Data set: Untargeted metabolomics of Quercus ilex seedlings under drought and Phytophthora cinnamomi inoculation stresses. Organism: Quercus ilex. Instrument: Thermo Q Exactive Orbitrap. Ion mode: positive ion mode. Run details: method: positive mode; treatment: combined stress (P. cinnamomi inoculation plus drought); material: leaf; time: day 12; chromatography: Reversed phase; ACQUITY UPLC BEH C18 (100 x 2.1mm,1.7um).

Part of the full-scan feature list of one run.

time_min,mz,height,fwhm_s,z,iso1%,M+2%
7.90,227.1637,1.4e6,7,-,-,-
7.91,229.1795,7.4e6,4,1,14,-
7.91,251.1613,7.3e6,4,1,14,-
7.91,345.2994,3.0e6,4,1,20,-
7.91,351.2136,2.6e6,5,1,19,-
7.91,455.2244,2.0e6,5,1,20,-
7.91,309.2783,1.7e6,4,-,-,-
7.93,527.2454,3.7e6,9,1,25,-
7.93,186.9807,1.1e6,176,-,-,-
7.94,359.0755,2.8e6,3,-,-,-
7.94,381.0574,2.3e6,4,-,-,-
7.94,293.2106,1.4e6,8,1,22,-
7.94,149.9971,1.1e6,185,-,-,-
7.95,673.3912,3.9e6,4,1,39,-
7.95,315.1926,2.9e6,4,1,19,-
7.95,489.3566,1.5e6,3,-,-,-
7.97,250.1773,6.1e6,4,1,13,-
7.97,211.1689,1.7e6,7,-,-,-
7.97,165.1271,1.5e6,4,-,-,-
7.98,275.1613,2.2e6,3,-,-,-
7.98,247.1300,1.2e6,4,-,-,-
7.98,259.1664,1.0e6,4,-,-,-
8.01,277.1770,9.0e6,4,1,16,-
8.01,255.1950,2.9e6,4,1,17,-
8.01,423.2346,2.7e6,5,1,24,-
8.01,237.1844,1.9e6,5,-,-,-
8.02,203.1791,3.7e6,6,1,17,-
8.02,221.1896,2.2e6,6,1,16,-
8.02,329.1589,1.5e6,4,-,-,-
8.02,175.1478,1.0e6,4,-,-,-
8.02,278.1272,9.1e5,3,-,-,-
8.04,233.1508,5.2e6,4,1,14,-
8.04,193.1584,4.4e6,4,1,14,-
8.06,589.2610,1.5e6,4,1,30,-
8.08,367.2813,3.9e6,8,1,23,-
8.08,239.1249,1.6e6,4,-,-,-
8.08,217.1431,9.3e5,4,-,-,-
8.09,531.3494,3.4e6,6,-,-,-
8.09,255.1950,3.2e6,4,-,-,-
8.09,783.1908,1.5e6,7,1,42,-
8.09,697.3032,1.4e6,4,-,-,-
8.09,805.1727,1.2e6,7,1,49,-
8.09,272.2216,9.5e5,3,-,-,-
8.10,501.2086,3.0e6,3,1,29,-
8.10,235.1662,2.6e6,8,-,-,-
8.10,195.1741,1.4e6,4,-,-,-
8.10,291.1949,1.2e6,4,-,-,-
8.10,105.0332,9.4e5,3,-,-,-
8.12,277.1193,3.6e6,4,2,24,-
8.12,307.2627,3.3e6,3,1,19,-
8.12,532.3109,2.7e6,4,1,30,-
8.12,345.1539,2.5e6,3,-,-,-
8.12,515.2842,2.0e6,5,1,27,-
8.12,327.1433,1.4e6,7,-,-,-
8.12,165.0907,9.6e5,7,-,-,-
8.13,279.1927,5.9e6,4,1,16,-
8.13,409.1614,1.7e6,4,-,-,-
8.13,257.2106,1.4e6,4,-,-,-
8.13,423.1982,1.4e6,4,-,-,-
8.15,689.3862,2.7e6,4,1,41,-
8.15,505.3516,1.2e6,3,-,-,-
8.15,469.3306,9.6e5,3,-,-,-
8.16,385.2918,7.7e6,4,1,20,-
8.16,339.0536,1.3e6,18,-,-,-
8.17,263.0558,4.8e6,17,-,-,-
8.17,379.2448,2.8e6,5,1,24,-
8.17,259.1664,1.6e6,5,-,-,-
8.19,355.2449,4.1e6,4,-,-,-
8.19,333.2630,3.3e6,4,-,-,-
8.19,231.1351,2.0e6,7,-,-,-
8.20,237.1846,1.2e6,4,-,-,-
8.21,671.3755,6.9e6,4,1,45,-
8.21,451.3199,5.2e6,4,1,32,-
8.21,527.2454,4.4e6,3,1,25,-
8.21,531.3496,4.3e6,5,1,27,-
8.21,557.2924,3.5e6,7,1,33,-
8.21,529.3338,3.2e6,3,1,28,-
8.21,539.2819,2.1e6,4,1,28,-
8.21,353.2292,2.1e6,4,-,-,-
8.21,227.1638,9.7e5,4,-,-,-
8.23,489.3567,5.7e6,3,1,30,6
8.23,668.4358,4.0e6,3,1,38,-
8.23,205.1584,3.8e6,3,-,-,-
8.23,223.0632,2.5e6,17,-,-,-
8.23,471.3462,1.9e6,3,-,-,-
8.23,241.2157,1.7e6,7,1,16,-
8.23,735.3614,1.2e6,3,-,-,-
8.23,251.0586,1.0e6,3,-,-,-
8.24,261.1821,4.5e6,4,1,13,-
8.24,541.2976,3.0e6,4,1,30,-
8.26,325.2732,3.9e6,3,1,24,-
8.26,221.1896,1.6e6,14,1,19,-
8.26,317.1355,1.3e6,4,-,-,-
8.26,257.2106,1.1e6,5,-,-,-
8.26,307.2627,1.0e6,5,-,-,-
8.26,147.1166,1.0e6,5,-,-,-
8.26,237.1456,9.3e5,4,-,-,-
8.26,355.2814,9.2e5,5,-,-,-
8.27,279.1927,5.0e6,5,1,15,-
8.27,695.3026,2.0e6,4,1,39,-
